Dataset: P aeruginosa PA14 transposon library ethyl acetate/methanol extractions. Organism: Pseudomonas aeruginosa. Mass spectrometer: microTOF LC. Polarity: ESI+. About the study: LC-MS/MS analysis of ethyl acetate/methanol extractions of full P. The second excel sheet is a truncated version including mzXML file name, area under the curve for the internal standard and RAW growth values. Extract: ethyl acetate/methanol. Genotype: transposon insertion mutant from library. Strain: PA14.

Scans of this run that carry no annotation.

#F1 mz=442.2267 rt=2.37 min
Large, > 30 % at m/z 116.0688 / 183.1498 / 211.1412 / 213.1214 / 214.1259 / 229.1535.
Medium, 5–30 % at m/z 86.0953 / 102.0581 / 110.0777 / 129.1062 / 141.1057 / 181.0598 / 184.1586 / 185.0937 / 200.1387 / 217.0821 / 227.0632 / 230.1431 / 245.0711 / 326.2092 / 327.2113 / 344.1718.

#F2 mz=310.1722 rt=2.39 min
Large, > 30 % at m/z 70.0657 / 147.1120 / 217.1342 / 226.1575 / 244.1633.
Medium, 5–30 % at m/z 85.0588 / 104.0511 / 116.0756 / 120.0805 / 121.0843 / 124.0789 / 129.1067 / 130.0883 / 143.1192 / 144.1352 / 153.0990 / 191.1025 / 203.1072 / 218.1335 / 227.1327 / 245.1330 / 300.1666.

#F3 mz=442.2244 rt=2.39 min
Large, > 30 % at m/z 86.0947 / 183.1482 / 211.1391 / 229.1540 / 230.1564 / 326.2080.
Medium, 5–30 % at m/z 70.0642 / 116.0711 / 136.0856 / 155.1114 / 182.0384 / 185.0567 / 197.1234 / 203.0981 / 212.1469 / 213.1160 / 215.1373 / 235.1181 / 245.0814 / 247.1644 / 255.1751 / 327.2096.

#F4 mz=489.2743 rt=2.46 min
Large, > 30 % at m/z 136.0749 / 183.1485 / 211.1441 / 233.1268 / 261.1246.
Medium, 5–30 % at m/z 70.0612 / 86.0970 / 116.0698 / 167.1491 / 171.0598 / 184.1520 / 212.1463 / 229.1502 / 234.1329 / 245.1260 / 262.1189 / 263.1376 / 279.1320 / 374.2032 / 376.1824 / 392.2056 / 393.2285.

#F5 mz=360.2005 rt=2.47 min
Large, > 30 % at m/z 229.1537.
Medium, 5–30 % at m/z 84.0449 / 86.0966 / 104.0502 / 114.0850 / 116.0689 / 120.0793 / 153.0623 / 166.0631 / 200.1117 / 201.1173 / 211.0876 / 217.1321 / 230.1519 / 251.1288 / 260.0452 / 263.1381 / 266.1452 / 270.1455 / 277.1654 / 296.0585 / 341.1425.

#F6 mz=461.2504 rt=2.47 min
Large, > 30 % at m/z 229.1533 / 263.1347 / 360.1906.
Medium, 5–30 % at m/z 70.0629 / 86.0966 / 157.0937 / 169.1306 / 185.1631 / 195.1142 / 197.1265 / 205.0992 / 217.1314 / 230.1538 / 264.1371 / 273.1100 / 303.1306 / 361.1919.
Small, ≤ 5 % at m/z 71.0674 / 183.1445 / 194.1248 / 246.1936 / 349.1903.

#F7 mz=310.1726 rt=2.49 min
Large, > 30 % at m/z 70.0656 / 84.0793 / 120.0808 / 147.1114 / 217.1331 / 244.1660.
Medium, 5–30 % at m/z 104.0504 / 106.0517 / 125.0787 / 129.1013 / 130.0832 / 148.1093 / 150.0883 / 153.0995 / 181.0492 / 209.1238 / 226.1545 / 227.1313 / 242.0906 / 245.1273 / 245.2248 / 300.1679.

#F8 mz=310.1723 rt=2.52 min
Large, > 30 % at m/z 120.0828 / 147.1118 / 217.1295 / 244.1656.
Medium, 5–30 % at m/z 70.0639 / 84.0820 / 85.0296 / 97.0401 / 104.0539 / 110.0712 / 114.0588 / 121.0870 / 124.0792 / 125.0709 / 130.0867 / 130.1456 / 208.1376 / 209.1251 / 226.1546 / 227.1539 / 245.1674 / 254.1451.

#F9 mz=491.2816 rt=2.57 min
Large, > 30 % at m/z 229.1531.
Medium, 5–30 % at m/z 70.0640 / 116.0681 / 136.0755 / 199.1080 / 217.1334 / 227.1035 / 227.1758 / 230.1542 / 245.1285 / 344.1792 / 376.1673.
Small, ≤ 5 % at m/z 71.0673 / 199.1748 / 233.0612 / 235.1514 / 247.1265 / 263.1435 / 311.1988 / 326.1812.

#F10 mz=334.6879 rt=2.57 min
Large, > 30 % at m/z 70.0655 / 86.0954 / 167.0811 / 201.1216 / 212.1035 / 229.1506 / 309.1450.
Medium, 5–30 % at m/z 84.0799 / 125.0678 / 139.0898 / 141.1001 / 150.0566 / 156.1037 / 184.1014 / 202.1182 / 220.1472 / 239.1395 / 263.1408 / 267.1301 / 268.1348 / 310.1490 / 326.1694.

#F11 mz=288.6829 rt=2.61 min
Large, > 30 % at m/z 110.0721 / 178.1322 / 223.1527 / 251.1514.
Medium, 5–30 % at m/z 70.0660 / 111.0695 / 116.0687 / 123.0515 / 133.0465 / 134.0705 / 136.0855 / 140.0851 / 148.1031 / 166.0710 / 179.1356 / 188.0623 / 199.0937 / 201.0321 / 207.1375 / 212.1443 / 222.1946 / 224.1578.

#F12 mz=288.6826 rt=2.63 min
Large, > 30 % at m/z 110.0710 / 178.1314 / 223.1541.
Medium, 5–30 % at m/z 69.0719 / 71.0727 / 84.0506 / 95.0596 / 116.0755 / 117.0734 / 123.0515 / 138.0631 / 158.0704 / 171.0695 / 188.1117 / 189.0952 / 194.1156 / 220.1754 / 227.0765 / 235.1580 / 249.2027 / 251.1468 / 252.1496.

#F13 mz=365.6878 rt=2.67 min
Large, > 30 % at m/z 167.0816 / 244.1640.
Medium, 5–30 % at m/z 70.0608 / 84.0788 / 120.0718 / 129.0916 / 130.0689 / 138.0707 / 145.0856 / 147.1111 / 148.1109 / 193.1577 / 215.0790 / 217.1275 / 226.1554 / 229.1464 / 241.1053 / 245.1551 / 265.1682 / 273.1471 / 280.2084 / 336.1217.

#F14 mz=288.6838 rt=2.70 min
Large, > 30 % at m/z 110.0699 / 178.1342 / 223.1544 / 251.1504.
Medium, 5–30 % at m/z 70.0622 / 83.0618 / 86.0964 / 93.0438 / 111.0744 / 116.0698 / 138.0630 / 179.1338 / 206.1335 / 224.1591 / 234.1190 / 252.1513.
Small, ≤ 5 % at m/z 141.0978 / 145.0548 / 153.1013 / 183.0955 / 193.1357 / 270.1946.

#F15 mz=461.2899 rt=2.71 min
Large, > 30 % at m/z 263.1372 / 360.1887.
Medium, 5–30 % at m/z 70.0633 / 83.0601 / 110.0693 / 167.1240 / 169.1294 / 183.0869 / 195.1049 / 197.1288 / 198.1234 / 211.0779 / 229.1462 / 245.1282 / 246.1230 / 264.1447 / 276.1575 / 294.1853 / 349.1468 / 361.1915 / 371.1851 / 461.2884.

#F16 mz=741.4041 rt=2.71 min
Large, > 30 % at m/z 230.1117 / 337.2253 / 365.2150 / 484.2905 / 512.2834.
Medium, 5–30 % at m/z 120.0822 / 127.0853 / 155.0840 / 183.1484 / 213.0914 / 217.1355 / 240.1717 / 245.1312 / 252.1349 / 302.1511 / 338.2307 / 358.2098 / 440.2406 / 485.2841 / 513.2878 / 514.2842 / 604.3184.

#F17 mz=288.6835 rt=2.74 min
Large, > 30 % at m/z 110.0712 / 178.1328 / 223.1555.
Medium, 5–30 % at m/z 70.0642 / 83.0602 / 95.0596 / 111.0736 / 116.0690 / 179.1341 / 181.1105 / 206.1277 / 224.1586 / 251.1502.
Small, ≤ 5 % at m/z 115.0845 / 120.0788 / 123.0586 / 138.0631 / 151.1248 / 163.1189 / 252.1496 / 286.1830.

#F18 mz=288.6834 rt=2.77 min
Large, > 30 % at m/z 110.0702 / 116.0696 / 178.1321 / 223.1538.
Medium, 5–30 % at m/z 83.0598 / 86.0948 / 93.0432 / 95.0586 / 111.0714 / 150.0798 / 179.1319 / 181.1033 / 206.1261 / 224.1573 / 234.1189 / 251.1475.
Small, ≤ 5 % at m/z 70.0642 / 122.0705 / 166.0607 / 183.1493 / 207.1349.

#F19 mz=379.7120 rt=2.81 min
Large, > 30 % at m/z 217.1319.
Medium, 5–30 % at m/z 73.0855 / 84.0505 / 120.0803 / 125.0818 / 130.0635 / 152.0697 / 171.1100 / 183.1211 / 196.0828 / 199.1056 / 213.0919 / 218.1335 / 245.1274 / 258.0641 / 268.1629 / 298.1493 / 317.1718 / 324.1573 / 326.1689 / 355.1991 / 374.6909.

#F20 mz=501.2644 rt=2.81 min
Large, > 30 % at m/z 155.0782 / 183.1442 / 211.1438 / 229.0960 / 230.1122 / 233.1268 / 337.2165.
Medium, 5–30 % at m/z 108.0802 / 128.0721 / 184.0673 / 213.0856 / 214.0915 / 215.1159 / 217.1357 / 240.1732 / 252.1348 / 256.1426 / 261.1258 / 269.1475 / 301.1855 / 302.1524 / 365.2168.

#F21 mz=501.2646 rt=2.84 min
Large, > 30 % at m/z 230.1113 / 337.2219.
Medium, 5–30 % at m/z 70.0665 / 136.0734 / 155.0800 / 156.0813 / 183.0924 / 183.1482 / 184.0730 / 204.1358 / 213.0883 / 217.1324 / 229.1007 / 233.1286 / 240.1691 / 245.1264 / 252.1335 / 261.1208 / 301.1933 / 302.1447 / 329.1831 / 338.2295.

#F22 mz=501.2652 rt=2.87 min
Large, > 30 % at m/z 155.0804 / 230.1125.
Medium, 5–30 % at m/z 70.0656 / 120.0811 / 136.0759 / 183.1485 / 213.0850 / 217.1341 / 231.1138 / 233.1253 / 240.1683 / 252.1376 / 253.1330 / 261.1241 / 269.1625 / 301.1897 / 318.1447 / 337.2248 / 365.2135 / 371.2025 / 408.1935 / 476.2503.

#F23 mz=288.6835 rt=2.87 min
Large, > 30 % at m/z 110.0708 / 178.1328 / 223.1541.
Medium, 5–30 % at m/z 70.0640 / 83.0589 / 86.0961 / 95.0607 / 116.0692 / 179.1348 / 183.1466 / 206.1261 / 224.1560 / 251.1497.
Small, ≤ 5 % at m/z 111.0750 / 166.0661 / 225.1600 / 252.1556.

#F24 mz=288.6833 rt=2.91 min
Large, > 30 % at m/z 110.0712 / 178.1323 / 223.1563.
Medium, 5–30 % at m/z 70.0644 / 86.0959 / 93.0447 / 95.0595 / 116.0691 / 179.1335 / 206.1283 / 224.1555 / 251.1472.
Small, ≤ 5 % at m/z 83.0574 / 111.0700 / 167.1575 / 233.1356 / 252.1558.

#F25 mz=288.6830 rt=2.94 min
Large, > 30 % at m/z 110.0708 / 178.1333 / 223.1532.
Medium, 5–30 % at m/z 70.0662 / 83.0589 / 86.0934 / 93.0368 / 95.0606 / 116.0709 / 117.0763 / 179.1368 / 251.1501.
Small, ≤ 5 % at m/z 84.0800 / 111.0725 / 121.0422 / 159.0688 / 161.0999 / 206.1281 / 221.1583 / 224.1569 / 234.1234.

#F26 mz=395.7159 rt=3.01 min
Large, > 30 % at m/z 136.0749 / 155.0831 / 217.1299 / 229.1515 / 233.1279 / 245.1249 / 261.1267.
Medium, 5–30 % at m/z 68.0481 / 70.0640 / 110.0642 / 120.0775 / 127.0885 / 215.1070 / 216.0992 / 218.1316 / 239.1236 / 246.1252 / 262.1201 / 273.1196 / 290.1505 / 318.1426 / 371.2022.

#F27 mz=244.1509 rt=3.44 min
Large, > 30 % at m/z 158.0560 / 159.0678 / 172.0704 / 173.0852 / 175.0594 / 198.0899.
Medium, 5–30 % at m/z 116.0523 / 128.0506 / 130.0709 / 133.0538 / 146.0575 / 160.0721 / 162.0543 / 174.0526 / 176.0708 / 183.0695 / 184.0741 / 185.0846 / 197.0877 / 199.0936 / 212.1010 / 242.1429.

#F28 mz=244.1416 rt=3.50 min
Large, > 30 % at m/z 159.0672.
Medium, 5–30 % at m/z 104.0567 / 130.0713 / 142.0614 / 144.0435 / 146.0548 / 158.0596 / 162.0566 / 168.0816 / 170.0625 / 172.0717 / 173.0825 / 174.0842 / 175.0593 / 183.0645 / 184.0717 / 185.0752 / 197.0808 / 212.1076 / 216.0990.

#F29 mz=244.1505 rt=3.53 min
Large, > 30 % at m/z 159.0664 / 172.0718 / 184.0793.
Medium, 5–30 % at m/z 145.0503 / 146.0543 / 158.0595 / 160.0638 / 162.0538 / 173.0675 / 175.0690 / 176.0656 / 185.0795 / 187.0930 / 188.1057 / 196.0917 / 197.0748 / 200.0749 / 212.1023 / 214.1074.

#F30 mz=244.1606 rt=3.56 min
Large, > 30 % at m/z 159.0663 / 172.0738.
Medium, 5–30 % at m/z 129.0548 / 131.0611 / 156.0767 / 158.0590 / 160.0659 / 162.0648 / 169.0821 / 173.0795 / 175.0560 / 184.0744 / 185.0813 / 186.0805 / 191.1424 / 242.1568.
Small, ≤ 5 % at m/z 145.0543 / 168.0807.

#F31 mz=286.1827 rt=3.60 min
Large, > 30 % at m/z 159.0663 / 184.0710 / 198.0886 / 270.1840.
Medium, 5–30 % at m/z 146.0575 / 156.0731 / 158.0628 / 160.0714 / 170.0952 / 172.0747 / 174.0584 / 175.0650 / 176.0657 / 186.0851 / 188.0671 / 199.0897 / 212.1104 / 213.1386 / 217.1401 / 223.0883 / 241.1382 / 268.1701.

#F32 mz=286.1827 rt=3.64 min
Large, > 30 % at m/z 159.0705 / 172.0714 / 175.0623 / 184.0753 / 185.0829 / 186.0857 / 198.0909 / 270.1826 / 286.1790.
Medium, 5–30 % at m/z 158.0596 / 162.0541 / 176.0711 / 183.0720 / 188.0691 / 199.0966 / 200.1024 / 211.0965 / 212.1072 / 214.1264 / 226.1327 / 244.1869 / 268.1641.

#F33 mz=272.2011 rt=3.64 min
Large, > 30 % at m/z 173.0813 / 272.1997.
Medium, 5–30 % at m/z 81.0739 / 120.0438 / 155.0715 / 158.0624 / 159.0675 / 160.0641 / 167.0746 / 170.0622 / 172.0748 / 175.0644 / 177.0399 / 184.0766 / 185.0778 / 186.0875 / 188.0623 / 198.0899 / 212.1165 / 214.1264 / 252.0383 / 270.1867.

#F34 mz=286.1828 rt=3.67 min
Large, > 30 % at m/z 159.0661 / 198.0908 / 270.1868.
Medium, 5–30 % at m/z 70.0605 / 145.0468 / 160.0726 / 162.0440 / 172.0733 / 173.0852 / 174.0558 / 175.0640 / 176.0739 / 182.0874 / 183.0641 / 184.0771 / 185.0776 / 186.0824 / 188.0672 / 200.0961 / 212.1066 / 226.1267 / 244.1695.

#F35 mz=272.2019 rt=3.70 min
Large, > 30 % at m/z 159.0669 / 270.1869 / 272.1984.
Medium, 5–30 % at m/z 121.0442 / 145.0467 / 162.0585 / 168.0891 / 172.0735 / 174.0834 / 184.0751 / 185.0771 / 188.0705.
Small, ≤ 5 % at m/z 117.0800 / 149.0816 / 156.0808 / 160.0717 / 173.0840 / 175.0922 / 186.0467 / 200.0982 / 205.0734 / 227.1334.

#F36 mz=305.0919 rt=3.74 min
Large, > 30 % at m/z 286.1799.
Medium, 5–30 % at m/z 132.0776 / 133.0463 / 134.0629 / 153.1327 / 158.0594 / 159.0649 / 160.0750 / 174.0522 / 176.0656 / 177.0735 / 184.0712 / 186.0645 / 188.0707 / 198.0930 / 200.1019 / 202.0996 / 228.1435 / 240.1295 / 245.1935 / 287.1742 / 288.1808.

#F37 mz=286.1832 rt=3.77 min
Large, > 30 % at m/z 159.0672 / 162.0537 / 172.0746 / 184.0719 / 198.0907.
Medium, 5–30 % at m/z 104.0434 / 156.0757 / 158.0520 / 160.0717 / 175.0644 / 183.0649 / 185.0829 / 189.0774 / 199.0982 / 200.1065 / 211.0980 / 212.1081 / 226.1257 / 240.1358 / 270.1804 / 271.1906 / 284.1981.

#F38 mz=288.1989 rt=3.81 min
Large, > 30 % at m/z 159.0669 / 184.0723 / 198.0890 / 270.1849 / 286.1798 / 288.1949.
Medium, 5–30 % at m/z 146.0621 / 158.0591 / 160.0693 / 161.0792 / 162.0517 / 172.0762 / 173.0772 / 175.0612 / 176.0690 / 183.0668 / 185.0802 / 186.0823 / 188.0691 / 199.0918 / 212.1063 / 271.1894.

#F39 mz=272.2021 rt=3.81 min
Large, > 30 % at m/z 159.0645 / 270.1822 / 272.1982.
Medium, 5–30 % at m/z 77.0335 / 158.0591 / 172.0726 / 173.0760 / 175.0609 / 184.0747 / 185.0828 / 186.0907 / 198.0874.
Small, ≤ 5 % at m/z 130.0709 / 143.0808 / 145.0470 / 147.0653 / 148.1184 / 202.0907 / 212.0976 / 227.1626 / 228.1436 / 229.1653.

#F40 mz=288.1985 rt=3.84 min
Large, > 30 % at m/z 159.0670 / 184.0731 / 198.0904 / 270.1849 / 286.1805 / 288.1954.
Medium, 5–30 % at m/z 144.0435 / 146.0581 / 158.0599 / 160.0748 / 162.0555 / 172.0738 / 173.0810 / 175.0599 / 183.0665 / 185.0809 / 186.0866 / 188.0686 / 212.1073 / 226.1279 / 240.1376 / 271.1857.

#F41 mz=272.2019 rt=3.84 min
Large, > 30 % at m/z 159.0693 / 184.0755 / 185.0817 / 270.1844 / 272.2007.
Medium, 5–30 % at m/z 160.0704 / 172.0742 / 186.0923 / 198.0900.
Small, ≤ 5 % at m/z 168.0815 / 171.0697 / 173.0848 / 175.0637 / 177.0486 / 183.0699 / 188.0713 / 191.0552 / 200.1026 / 243.9980.

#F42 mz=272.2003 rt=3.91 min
Large, > 30 % at m/z 159.0674 / 270.1830 / 272.1981.
Medium, 5–30 % at m/z 162.0532 / 172.0747 / 173.0725 / 184.0746 / 185.0783 / 186.0944 / 198.0876.
Small, ≤ 5 % at m/z 146.0546 / 147.0654 / 158.0544 / 160.0678 / 168.0730 / 171.0594 / 175.0654 / 183.0654 / 187.0846 / 199.0911 / 211.0872 / 228.1272.

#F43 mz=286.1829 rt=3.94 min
Large, > 30 % at m/z 159.0665 / 162.0535 / 184.0749 / 198.0898.
Medium, 5–30 % at m/z 146.0621 / 156.0830 / 158.0624 / 160.0746 / 168.0728 / 172.0722 / 175.0596 / 176.0679 / 183.0684 / 185.0806 / 188.0678 / 197.0768 / 199.0923 / 200.0780 / 212.1038 / 214.1188 / 240.1429 / 270.1872.

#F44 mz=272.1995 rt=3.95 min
Large, > 30 % at m/z 270.1852 / 272.1976.
Medium, 5–30 % at m/z 159.0674 / 162.0534 / 172.0741 / 175.0614 / 184.0753 / 185.0801 / 186.0883.
Small, ≤ 5 % at m/z 102.0956 / 132.0410 / 144.0431 / 145.0470 / 146.0544 / 158.0551 / 160.0707 / 168.0791 / 170.0536 / 176.0742 / 198.0874 / 200.1111 / 225.0157.

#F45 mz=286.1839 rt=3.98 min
Large, > 30 % at m/z 159.0661 / 184.0728 / 198.0924.
Medium, 5–30 % at m/z 144.0457 / 146.0622 / 156.0785 / 158.0594 / 160.0732 / 162.0526 / 172.0709 / 174.0560 / 175.0639 / 176.0702 / 183.0672 / 185.0784 / 186.0849 / 199.0932 / 200.1044 / 212.1040 / 226.1223 / 268.1738 / 270.1803.

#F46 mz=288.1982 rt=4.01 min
Large, > 30 % at m/z 159.0669 / 286.1799 / 288.1948.
Medium, 5–30 % at m/z 144.0423 / 146.0563 / 158.0592 / 162.0532 / 172.0758 / 174.0572 / 175.0646 / 183.0661 / 184.0746 / 185.0825 / 186.0842 / 188.0727 / 198.0912 / 199.0973.
Small, ≤ 5 % at m/z 160.0682 / 202.0925 / 226.1192 / 240.1355 / 270.1766.

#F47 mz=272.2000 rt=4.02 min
Large, > 30 % at m/z 159.0660 / 172.0734 / 184.0729 / 270.1841 / 272.1981.
Medium, 5–30 % at m/z 162.0568 / 168.0813 / 173.0771 / 185.0796 / 186.0885 / 198.0877.
Small, ≤ 5 % at m/z 130.0669 / 147.0578 / 156.0813 / 160.0741 / 160.2035 / 161.0738 / 175.0608 / 177.0400 / 199.0848 / 202.0866 / 255.0935.

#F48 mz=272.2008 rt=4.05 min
Large, > 30 % at m/z 159.0666 / 172.0740 / 184.0748 / 270.1830 / 272.2001.
Medium, 5–30 % at m/z 158.0605 / 160.0722 / 168.0786 / 175.0607 / 185.0823 / 186.0896 / 188.0709.
Small, ≤ 5 % at m/z 147.0730 / 156.0774 / 162.0503 / 173.0796 / 174.0625 / 187.0959 / 189.0775 / 200.1085 / 211.0933 / 212.1069.

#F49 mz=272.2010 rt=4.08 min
Large, > 30 % at m/z 159.0655 / 184.0737 / 270.1836 / 272.1996.
Medium, 5–30 % at m/z 130.0636 / 160.0711 / 162.0526 / 168.0780 / 172.0756 / 173.0810 / 175.0573 / 185.0800 / 186.0855.
Small, ≤ 5 % at m/z 116.0410 / 146.0587 / 158.0586 / 174.1425 / 183.0666 / 188.0682 / 198.0908 / 200.1069 / 212.1068.

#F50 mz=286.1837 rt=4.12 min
Large, > 30 % at m/z 158.0598 / 159.0681 / 162.0526 / 184.0736 / 186.0852 / 198.0917 / 286.1795.
Medium, 5–30 % at m/z 116.0498 / 130.0631 / 144.0433 / 146.0573 / 156.0786 / 160.0707 / 172.0755 / 174.0511 / 175.0620 / 183.0702 / 185.0784 / 188.0703 / 199.0949 / 212.1034 / 214.1235.

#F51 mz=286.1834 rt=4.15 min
Large, > 30 % at m/z 159.0663 / 184.0750 / 198.0903 / 286.1798.
Medium, 5–30 % at m/z 158.0604 / 160.0730 / 162.0560 / 172.0736 / 175.0621 / 183.0670 / 185.0797 / 186.0866 / 199.0947 / 202.0846 / 270.1810.
Small, ≤ 5 % at m/z 168.0806 / 173.0809 / 174.0538 / 176.0683 / 188.0704 / 196.0737 / 240.1362.

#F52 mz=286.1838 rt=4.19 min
Large, > 30 % at m/z 159.0674 / 184.0738 / 198.0896 / 286.1801.
Medium, 5–30 % at m/z 144.0449 / 156.0808 / 158.0580 / 160.0740 / 162.0564 / 172.0747 / 175.0611 / 176.0667 / 183.0642 / 185.0808 / 186.0799 / 188.0701 / 199.0981 / 212.1060 / 240.1386 / 268.1664.
Small, ≤ 5 % at m/z 146.0581 / 173.0817.

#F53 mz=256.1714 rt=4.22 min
Large, > 30 % at m/z 159.0668 / 172.0713 / 175.0561 / 184.0732 / 185.0810 / 186.0540.
Medium, 5–30 % at m/z 146.0593 / 147.0689 / 160.0688 / 161.1223 / 170.0621 / 174.0587 / 183.0610 / 187.0933 / 188.0710 / 189.0777 / 198.0966 / 200.0712 / 202.0909 / 224.0226.

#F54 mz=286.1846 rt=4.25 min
Large, > 30 % at m/z 159.0665 / 162.0542 / 172.0742 / 183.0660 / 184.0749 / 198.0906.
Medium, 5–30 % at m/z 144.0426 / 146.0568 / 156.0808 / 158.0594 / 160.0728 / 171.0669 / 174.0540 / 175.0618 / 176.0677 / 185.0798 / 186.0814 / 188.0710 / 199.0953 / 212.1066 / 226.1216 / 240.1390.

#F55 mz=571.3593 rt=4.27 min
Large, > 30 % at m/z 286.1778.
Medium, 5–30 % at m/z 185.0670 / 206.1064 / 287.1809 / 288.1860.
Small, ≤ 5 % at m/z 214.1167 / 227.0472 / 240.1395 / 260.1573 / 261.0629 / 284.1696 / 288.2999 / 290.1970 / 298.2220 / 343.1102 / 412.0274 / 507.3888.

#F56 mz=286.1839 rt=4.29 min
Large, > 30 % at m/z 159.0659 / 172.0742 / 183.0672 / 184.0744 / 198.0898.
Medium, 5–30 % at m/z 146.0580 / 156.0784 / 158.0585 / 160.0708 / 162.0528 / 174.0541 / 175.0611 / 176.0676 / 185.0803 / 186.0815 / 188.0675 / 196.0735 / 199.0943 / 200.0949 / 212.1040 / 226.1204 / 240.1355.

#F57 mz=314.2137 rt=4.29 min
Large, > 30 % at m/z 159.0667 / 184.0743 / 314.2124.
Medium, 5–30 % at m/z 120.0436 / 130.0707 / 156.0777 / 160.0693 / 170.0784 / 172.0739 / 173.0811 / 174.0542 / 175.0605 / 176.0700 / 183.0632 / 186.0829 / 188.0619 / 196.0771 / 198.0872 / 200.1275 / 202.0850 / 216.0985 / 297.2065.

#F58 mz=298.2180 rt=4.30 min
Large, > 30 % at m/z 159.0666 / 172.0730.
Medium, 5–30 % at m/z 105.0339 / 116.0547 / 121.9577 / 146.0579 / 156.0757 / 158.0540 / 160.0718 / 173.0754 / 174.0499 / 175.0605 / 177.0395 / 184.0730 / 205.0279 / 210.0877 / 212.1011 / 214.1259 / 216.1454 / 255.1234 / 256.1603 / 296.2094.

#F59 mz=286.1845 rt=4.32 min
Large, > 30 % at m/z 159.0680 / 162.0535 / 172.0754 / 184.0751 / 186.0846 / 198.0900.
Medium, 5–30 % at m/z 132.0439 / 146.0585 / 156.0780 / 158.0602 / 160.0726 / 173.0813 / 174.0561 / 175.0607 / 176.0680 / 183.0658 / 185.0793 / 188.0702 / 199.0930 / 212.1053 / 226.1218 / 240.1370.

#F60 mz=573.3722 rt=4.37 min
Large, > 30 % at m/z 286.1788 / 288.1944.
Medium, 5–30 % at m/z 172.0710 / 174.0499 / 272.1991 / 287.1792 / 289.1988 / 301.2014 / 437.1773 / 438.9784 / 470.0529 / 470.3294.
Small, ≤ 5 % at m/z 130.0707 / 160.0719 / 188.0707 / 198.0962 / 270.1732 / 300.1785 / 427.2387 / 471.0900.
